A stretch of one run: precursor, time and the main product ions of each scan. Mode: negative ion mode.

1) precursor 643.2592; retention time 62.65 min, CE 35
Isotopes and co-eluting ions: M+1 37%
dominant, > 33 %: [599.3987]
intermediate, 8–33 %: [611.4108]

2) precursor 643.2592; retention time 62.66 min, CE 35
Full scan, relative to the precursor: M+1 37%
dominant, > 33 %: [600.4030]
intermediate, 8–33 %: [599.7845, 612.5420]
minor, ≤ 8 %: [608.1695, 272.2956, 626.3852, 546.3698, 582.2120, 488.1533, 499.0001, 502.3423, 434.3054, 598.1792]

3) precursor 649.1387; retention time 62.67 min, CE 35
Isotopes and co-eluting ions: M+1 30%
dominant, > 33 %: [606.4488]
intermediate, 8–33 %: [605.6535, 628.2877, 501.1140, 473.8411, 614.2320, 233.0193, 632.4313, 565.6633, 563.0532]
minor, ≤ 8 %: [631.3315, 454.3596, 612.3735, 403.1649, 463.2723, 294.3664, 318.0947, 570.5168]

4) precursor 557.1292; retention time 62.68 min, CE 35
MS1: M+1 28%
dominant, > 33 %: [514.2379]
intermediate, 8–33 %: [513.1400]
minor, ≤ 8 %: [535.9098]

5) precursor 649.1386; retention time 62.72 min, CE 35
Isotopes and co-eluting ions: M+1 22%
dominant, > 33 %: [605.2447]
intermediate, 8–33 %: [631.2316]
minor, ≤ 8 %: [603.3969, 476.4771]

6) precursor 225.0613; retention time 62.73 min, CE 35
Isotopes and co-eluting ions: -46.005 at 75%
dominant, > 33 %: [179.0083, 207.1041]
intermediate, 8–33 %: [181.1553]
minor, ≤ 8 %: [165.0385, 209.0571]

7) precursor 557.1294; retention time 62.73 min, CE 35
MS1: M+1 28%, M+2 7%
dominant, > 33 %: [514.2192]
intermediate, 8–33 %: [513.5958]
minor, ≤ 8 %: [472.2625, 163.1810]

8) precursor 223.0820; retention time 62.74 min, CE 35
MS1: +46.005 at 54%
dominant, > 33 %: [163.0651]
minor, ≤ 8 %: [179.1328]

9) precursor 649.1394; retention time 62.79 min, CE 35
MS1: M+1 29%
dominant, > 33 %: [605.3112]
intermediate, 8–33 %: [630.2101]
minor, ≤ 8 %: [631.2813]

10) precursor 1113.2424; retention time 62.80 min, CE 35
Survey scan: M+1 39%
dominant, > 33 %: [1025.1947]
intermediate, 8–33 %: [1069.1108, 493.4118, 1027.3170]
minor, ≤ 8 %: [982.4890, 1018.6663, 861.4136, 657.3599, 479.3513, 811.8086, 888.8845, 805.2965]

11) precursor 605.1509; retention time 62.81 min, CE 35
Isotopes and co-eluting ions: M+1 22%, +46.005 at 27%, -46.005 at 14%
dominant, > 33 %: [269.0259, 563.3231, 545.2449, 473.3088]
minor, ≤ 8 %: [443.1765, 587.1879, 311.1667]

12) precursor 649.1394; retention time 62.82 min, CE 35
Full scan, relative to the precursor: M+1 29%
dominant, > 33 %: [606.2254]
intermediate, 8–33 %: [628.2833, 631.4587, 632.4767, 489.3513]
minor, ≤ 8 %: [614.2716, 613.2563, 387.1647, 604.1192, 587.3799, 564.2154, 506.4783, 496.7391, 473.5236, 563.2556, 325.4017, 615.1567]

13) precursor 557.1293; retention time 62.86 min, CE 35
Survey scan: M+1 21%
dominant, > 33 %: [513.2296]
minor, ≤ 8 %: [471.2276, 349.0563]

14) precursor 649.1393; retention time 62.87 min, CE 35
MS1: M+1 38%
dominant, > 33 %: [605.2056]
minor, ≤ 8 %: [613.2419, 631.5452, 587.3777]

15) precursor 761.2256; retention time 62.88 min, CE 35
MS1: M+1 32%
dominant, > 33 %: [484.3317, 717.3377, 742.7742, 483.3153, 715.2786, 587.3867, 641.5266]
intermediate, 8–33 %: [627.3498, 717.9547, 675.5266, 644.5921, 605.1197, 632.5148, 738.3141, 693.4227, 505.4119, 724.3324, 432.4554]

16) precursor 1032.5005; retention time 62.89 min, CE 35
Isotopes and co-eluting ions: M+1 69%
dominant, > 33 %: [1014.4974, 970.5605, 306.2013, 996.3556]
intermediate, 8–33 %: [952.6470, 903.3434, 988.4780, 978.3313, 546.2798, 373.8799, 1008.3245]
minor, ≤ 8 %: [994.1376, 697.5051, 993.2036, 715.3060, 908.5894, 723.6428, 494.3868]

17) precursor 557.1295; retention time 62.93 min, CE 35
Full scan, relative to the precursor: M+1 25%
dominant, > 33 %: [513.1203]
minor, ≤ 8 %: [349.2411]

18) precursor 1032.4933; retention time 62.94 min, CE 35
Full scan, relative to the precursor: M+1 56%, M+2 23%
dominant, > 33 %: [1014.4240, 306.2119, 970.5337]
intermediate, 8–33 %: [996.4645, 903.4126, 959.9642, 841.5338]
minor, ≤ 8 %: [638.9945, 723.5119, 952.3134, 759.3183, 908.5378, 854.4479, 885.4957, 697.0407]

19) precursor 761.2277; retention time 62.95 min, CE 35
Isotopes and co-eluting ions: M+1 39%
dominant, > 33 %: [483.4107, 717.3537, 742.6614, 484.5563, 587.2314, 473.2961, 743.4006, 632.8400]
intermediate, 8–33 %: [729.0924, 725.4200, 269.1848, 491.4270, 427.0344, 689.4711, 327.3906, 573.5456, 698.4415, 307.2275]

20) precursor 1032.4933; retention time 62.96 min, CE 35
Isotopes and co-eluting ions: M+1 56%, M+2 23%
dominant, > 33 %: [306.0883, 970.6677, 1015.5011]
intermediate, 8–33 %: [971.5010, 1014.3418, 996.7026, 978.2505, 997.5962, 953.6255, 307.1695, 952.4376, 375.2893, 904.4418, 958.5391, 978.8970]
minor, ≤ 8 %: [697.5199, 837.2988, 818.4330]

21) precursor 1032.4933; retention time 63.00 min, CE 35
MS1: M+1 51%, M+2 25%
dominant, > 33 %: [306.1385, 1014.4226, 996.5410, 970.3729]
intermediate, 8–33 %: [988.6777, 903.3759, 952.5100]
minor, ≤ 8 %: [759.5100, 978.4072, 957.7736, 841.6823, 374.2029, 697.5453, 527.3574, 458.2523]

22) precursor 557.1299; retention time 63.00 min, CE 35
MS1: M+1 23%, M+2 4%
dominant, > 33 %: [513.1815]

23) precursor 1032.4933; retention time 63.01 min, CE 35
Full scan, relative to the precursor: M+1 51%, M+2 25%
dominant, > 33 %: [306.2184, 1015.5531, 971.5573]
intermediate, 8–33 %: [970.4436, 1014.3933, 997.4796, 903.5669, 307.1644, 996.2783, 904.6187, 953.6659, 842.4504]
minor, ≤ 8 %: [958.0933, 760.5471, 374.1205, 698.4028, 805.5425, 891.6930]

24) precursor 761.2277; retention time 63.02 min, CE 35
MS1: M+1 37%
dominant, > 33 %: [484.2565, 427.2700, 743.4572, 269.0134, 719.5325, 571.3917, 717.4460, 573.3651, 715.1733, 641.4755, 716.6590, 606.1677]
intermediate, 8–33 %: [587.3869, 615.1472, 747.5221, 655.5412, 697.1569, 479.3129]

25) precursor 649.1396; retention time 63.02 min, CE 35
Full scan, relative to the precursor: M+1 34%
dominant, > 33 %: [606.3845]
intermediate, 8–33 %: [605.5547, 631.5473, 628.5099, 632.5466, 561.8137]
minor, ≤ 8 %: [299.3467, 589.0053, 587.9166, 559.6852, 505.7595, 493.2967, 361.0761, 603.6926, 545.5871]

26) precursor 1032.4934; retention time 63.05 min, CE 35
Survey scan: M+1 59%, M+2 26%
dominant, > 33 %: [306.2065, 1014.4684, 1015.5123, 970.4761]
intermediate, 8–33 %: [971.6886, 996.5869, 903.3722, 759.3855, 307.2044, 953.7136, 952.6376, 997.6498]
minor, ≤ 8 %: [374.1981, 724.2858, 904.4021, 979.4706, 348.0564]

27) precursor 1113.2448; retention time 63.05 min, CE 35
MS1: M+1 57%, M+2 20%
dominant, > 33 %: [1025.1665, 657.2164, 1068.9320]
intermediate, 8–33 %: [493.3588, 983.2659]
minor, ≤ 8 %: [1027.0942, 427.4691, 1094.6213, 1032.6256, 587.5431, 990.5707, 861.4282, 804.5686, 659.5017, 805.3520, 970.3295, 489.1977]

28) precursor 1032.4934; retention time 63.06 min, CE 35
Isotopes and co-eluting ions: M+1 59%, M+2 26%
dominant, > 33 %: [306.1960, 1016.4462, 1015.5823, 307.1432, 972.5470, 971.4891]
intermediate, 8–33 %: [998.6106, 308.2454, 954.7874, 939.2572, 904.5852, 990.1299, 716.2614]
minor, ≤ 8 %: [980.6229, 997.7507, 905.7097, 499.5449, 639.7782]

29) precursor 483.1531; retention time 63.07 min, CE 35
dominant, > 33 %: [439.2530]
minor, ≤ 8 %: [397.3036]

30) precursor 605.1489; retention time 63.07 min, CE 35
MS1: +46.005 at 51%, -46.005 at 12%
dominant, > 33 %: [269.0262, 563.2672, 473.3203]
intermediate, 8–33 %: [545.2500]
minor, ≤ 8 %: [443.2512, 310.9302]

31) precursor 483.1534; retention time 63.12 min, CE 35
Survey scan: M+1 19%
dominant, > 33 %: [439.2537]
minor, ≤ 8 %: [397.3508]

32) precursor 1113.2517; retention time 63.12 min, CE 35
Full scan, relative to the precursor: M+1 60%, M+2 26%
dominant, > 33 %: [1025.0825, 1069.1794]
intermediate, 8–33 %: [657.2549, 1095.7467, 983.2152]
minor, ≤ 8 %: [803.2316, 1094.8103, 1020.1272, 1055.6152, 808.6566, 1031.2240, 805.2917, 1026.9294]

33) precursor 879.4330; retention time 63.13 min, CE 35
dominant, > 33 %: [835.4477]
intermediate, 8–33 %: [861.1705, 833.1827, 834.8049]
minor, ≤ 8 %: [856.9623, 667.7473, 861.9585, 836.3449, 631.5175, 730.4615]

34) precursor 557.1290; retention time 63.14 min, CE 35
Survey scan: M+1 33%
dominant, > 33 %: [514.2194]
minor, ≤ 8 %: [513.0952, 472.2637, 539.6047]

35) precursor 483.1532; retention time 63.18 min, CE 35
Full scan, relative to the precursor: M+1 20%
dominant, > 33 %: [439.2478]
minor, ≤ 8 %: [397.2279]

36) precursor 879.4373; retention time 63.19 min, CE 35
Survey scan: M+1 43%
dominant, > 33 %: [835.5726]
intermediate, 8–33 %: [834.9518]
minor, ≤ 8 %: [857.4135, 521.3859, 673.4171, 820.4752, 718.8557, 797.7441, 819.6989, 586.1392, 623.4461, 775.5723, 631.5583]

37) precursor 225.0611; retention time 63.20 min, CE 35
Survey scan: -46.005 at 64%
dominant, > 33 %: [179.0686, 207.1004]
minor, ≤ 8 %: [181.1501, 208.9962, 162.9773, 164.9068, 138.9739]

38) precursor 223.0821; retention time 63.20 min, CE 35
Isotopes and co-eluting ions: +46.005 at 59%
dominant, > 33 %: [163.0843]

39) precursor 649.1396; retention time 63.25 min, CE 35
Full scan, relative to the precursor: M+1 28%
dominant, > 33 %: [605.1915]
intermediate, 8–33 %: [631.2957]
minor, ≤ 8 %: [616.8124, 445.4658, 378.4188, 630.2757]

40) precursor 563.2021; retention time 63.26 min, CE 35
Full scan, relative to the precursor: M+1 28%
dominant, > 33 %: [339.1581]
intermediate, 8–33 %: [269.1861]
minor, ≤ 8 %: [431.2601]

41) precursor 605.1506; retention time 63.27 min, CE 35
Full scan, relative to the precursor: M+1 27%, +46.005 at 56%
dominant, > 33 %: [269.1619, 563.2854, 545.3270]
intermediate, 8–33 %: [473.2708]
minor, ≤ 8 %: [443.2006]

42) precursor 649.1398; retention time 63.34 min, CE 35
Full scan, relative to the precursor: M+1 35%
dominant, > 33 %: [605.2598]
intermediate, 8–33 %: [630.3224]
minor, ≤ 8 %: [639.7837, 631.2552, 597.0159, 619.5951]

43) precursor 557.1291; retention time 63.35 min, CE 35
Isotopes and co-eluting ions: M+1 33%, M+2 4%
dominant, > 33 %: [513.1582]

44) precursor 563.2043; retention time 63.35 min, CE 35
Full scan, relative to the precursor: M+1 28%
dominant, > 33 %: [339.1590]
intermediate, 8–33 %: [269.0660]
minor, ≤ 8 %: [431.1804]

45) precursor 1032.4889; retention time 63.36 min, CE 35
dominant, > 33 %: [306.0732, 970.4553, 1014.4226]
intermediate, 8–33 %: [952.4694, 996.3281, 1013.4901, 903.5680]
minor, ≤ 8 %: [741.1476, 947.2773, 807.5020, 697.5659, 867.5806, 879.7563, 374.0648, 884.5403, 723.7551, 841.4109, 639.4824]

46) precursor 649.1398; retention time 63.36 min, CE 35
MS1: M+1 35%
dominant, > 33 %: [606.3275]
intermediate, 8–33 %: [632.0489, 604.1025, 600.7714, 521.3650, 627.3808, 631.1937]
minor, ≤ 8 %: [581.8002, 587.4855, 515.3943, 319.3561, 321.2299, 392.9968, 604.9499, 589.1517, 302.6823]

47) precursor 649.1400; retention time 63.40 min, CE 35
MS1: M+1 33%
dominant, > 33 %: [605.2722]
minor, ≤ 8 %: [631.1298, 630.2645, 626.4515, 602.9233]

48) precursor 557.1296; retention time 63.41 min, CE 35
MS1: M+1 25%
dominant, > 33 %: [513.2592]
minor, ≤ 8 %: [349.2020]

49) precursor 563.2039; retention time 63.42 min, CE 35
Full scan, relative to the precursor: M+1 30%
dominant, > 33 %: [339.1647]
intermediate, 8–33 %: [269.1257]
minor, ≤ 8 %: [431.2789]

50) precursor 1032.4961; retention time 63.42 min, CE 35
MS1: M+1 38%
dominant, > 33 %: [306.1199, 970.4811, 903.5143, 1014.5156]
intermediate, 8–33 %: [996.3522, 997.0925, 999.6821, 872.0665, 389.1352, 383.2209, 952.3726, 697.4380, 615.8113]
minor, ≤ 8 %: [796.3762, 860.3179, 1008.6980, 715.4944, 288.3375]

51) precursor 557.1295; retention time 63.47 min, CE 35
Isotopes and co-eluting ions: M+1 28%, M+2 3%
dominant, > 33 %: [513.2199]
minor, ≤ 8 %: [471.2553]

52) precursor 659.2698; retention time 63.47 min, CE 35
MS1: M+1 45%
dominant, > 33 %: [583.3207, 627.2280]
minor, ≤ 8 %: [641.4258, 565.4401, 261.1740, 244.1147, 615.3431]

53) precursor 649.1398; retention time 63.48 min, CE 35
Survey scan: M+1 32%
dominant, > 33 %: [606.3243]
intermediate, 8–33 %: [314.2247, 586.8536, 621.9520, 605.0704]
minor, ≤ 8 %: [631.2296, 613.9345, 569.6788, 305.1241, 593.4630, 587.6121, 616.6045, 617.6220, 394.3468, 449.1738, 473.7749, 451.4977, 555.6201]

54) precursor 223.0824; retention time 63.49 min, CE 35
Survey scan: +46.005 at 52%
dominant, > 33 %: [163.0208]
minor, ≤ 8 %: [205.0524]

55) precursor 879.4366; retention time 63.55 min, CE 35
dominant, > 33 %: [835.6337]
intermediate, 8–33 %: [631.4938, 757.6361, 606.5130]
minor, ≤ 8 %: [833.7894, 339.1540, 818.8818, 834.9955, 673.5672, 474.9296, 671.6608, 505.2822, 776.6636]

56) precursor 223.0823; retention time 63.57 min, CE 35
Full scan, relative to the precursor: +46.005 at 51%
dominant, > 33 %: [163.0694]
minor, ≤ 8 %: [179.0931]

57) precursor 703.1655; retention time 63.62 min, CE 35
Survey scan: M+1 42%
dominant, > 33 %: [659.2068]
minor, ≤ 8 %: [451.3247, 617.2469]

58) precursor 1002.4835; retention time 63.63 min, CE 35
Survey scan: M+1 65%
dominant, > 33 %: [306.1593]
intermediate, 8–33 %: [984.3612, 899.9069, 915.7147]
minor, ≤ 8 %: [847.3378, 940.5197]

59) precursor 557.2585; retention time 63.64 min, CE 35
dominant, > 33 %: [513.1561]
intermediate, 8–33 %: [511.3665]

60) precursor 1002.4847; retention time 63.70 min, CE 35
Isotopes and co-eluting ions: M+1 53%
dominant, > 33 %: [306.1329]
intermediate, 8–33 %: [984.2715, 940.5137]
minor, ≤ 8 %: [983.4128, 645.3618, 288.0440, 741.4191]

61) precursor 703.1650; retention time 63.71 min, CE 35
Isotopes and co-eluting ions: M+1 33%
dominant, > 33 %: [659.0969]
minor, ≤ 8 %: [451.2161, 617.1917]

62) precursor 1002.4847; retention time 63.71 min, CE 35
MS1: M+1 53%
dominant, > 33 %: [306.1480]
intermediate, 8–33 %: [307.2023, 985.5205, 984.3977, 288.2112]
minor, ≤ 8 %: [941.6528, 970.6147, 981.5393, 959.0159, 823.6035, 915.4481, 703.7260, 701.5912]

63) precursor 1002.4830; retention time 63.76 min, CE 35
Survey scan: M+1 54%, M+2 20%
dominant, > 33 %: [306.1272]
intermediate, 8–33 %: [984.4043, 940.5685]
minor, ≤ 8 %: [957.4731, 958.5734, 983.0840]

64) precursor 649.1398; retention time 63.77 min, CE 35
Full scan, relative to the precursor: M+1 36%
dominant, > 33 %: [605.2830]
minor, ≤ 8 %: [630.2814, 603.3593, 613.6396]

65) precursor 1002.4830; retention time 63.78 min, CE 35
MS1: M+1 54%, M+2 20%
dominant, > 33 %: [306.1371]
intermediate, 8–33 %: [307.2574, 985.4155, 940.7153]
minor, ≤ 8 %: [288.1627, 689.4402, 973.4585, 984.2039, 765.8228]

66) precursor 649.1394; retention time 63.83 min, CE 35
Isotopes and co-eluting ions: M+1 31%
dominant, > 33 %: [605.2579]
minor, ≤ 8 %: [631.2498, 630.4413]

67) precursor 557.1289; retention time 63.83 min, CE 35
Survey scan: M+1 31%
dominant, > 33 %: [513.1283]
minor, ≤ 8 %: [471.0929]

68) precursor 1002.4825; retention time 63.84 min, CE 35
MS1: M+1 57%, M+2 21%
dominant, > 33 %: [306.1049]
intermediate, 8–33 %: [307.2023, 928.5928, 959.2292]
minor, ≤ 8 %: [940.5149, 985.1121, 933.4462, 638.9534, 941.5146, 685.3422, 985.7983, 288.0764]

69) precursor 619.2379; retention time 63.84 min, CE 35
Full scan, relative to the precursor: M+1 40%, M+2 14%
dominant, > 33 %: [574.6153, 601.3466, 600.4245, 597.9474, 410.3306]
intermediate, 8–33 %: [555.4583, 474.2207, 400.4567, 557.2056, 573.2116, 212.2047, 429.5284, 425.3232, 533.2783, 575.2751, 582.8954, 587.3631, 590.9308]

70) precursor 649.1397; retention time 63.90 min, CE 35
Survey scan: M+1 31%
dominant, > 33 %: [605.2271]
minor, ≤ 8 %: [606.1631, 630.2761, 612.3342, 312.9875]

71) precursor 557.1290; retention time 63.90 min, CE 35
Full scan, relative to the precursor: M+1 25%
dominant, > 33 %: [513.1595]

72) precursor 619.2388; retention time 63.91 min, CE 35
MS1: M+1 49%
dominant, > 33 %: [600.5969, 601.5241]
intermediate, 8–33 %: [575.3325, 533.4671, 473.2810, 455.3129, 397.2058, 556.1039, 271.2903, 365.1392, 424.4179, 447.0497, 524.3655, 295.3685, 411.4816, 558.5800, 433.1402, 547.6349]

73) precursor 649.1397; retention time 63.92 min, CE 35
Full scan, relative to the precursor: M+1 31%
dominant, > 33 %: [606.2178]
intermediate, 8–33 %: [627.9758, 631.5700, 605.4333, 598.6747, 633.3937, 614.4821, 464.2404, 554.1074, 592.2616]
minor, ≤ 8 %: [471.4828, 506.5385, 599.3956, 443.4023, 604.3084, 572.6618, 524.5903, 632.3514]

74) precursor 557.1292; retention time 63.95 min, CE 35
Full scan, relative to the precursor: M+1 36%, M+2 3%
dominant, > 33 %: [513.2655]
minor, ≤ 8 %: [471.1792, 349.1220]

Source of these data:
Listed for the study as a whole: Petroselinum crispum, blank sample
MS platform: LTQ-FT (Thermo Fisher Scientific)
This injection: cultivar: Paramount; tissue: shoot; treatment: cultivation shelf grown
Dataset: LC-MS analysis of parsley
Repository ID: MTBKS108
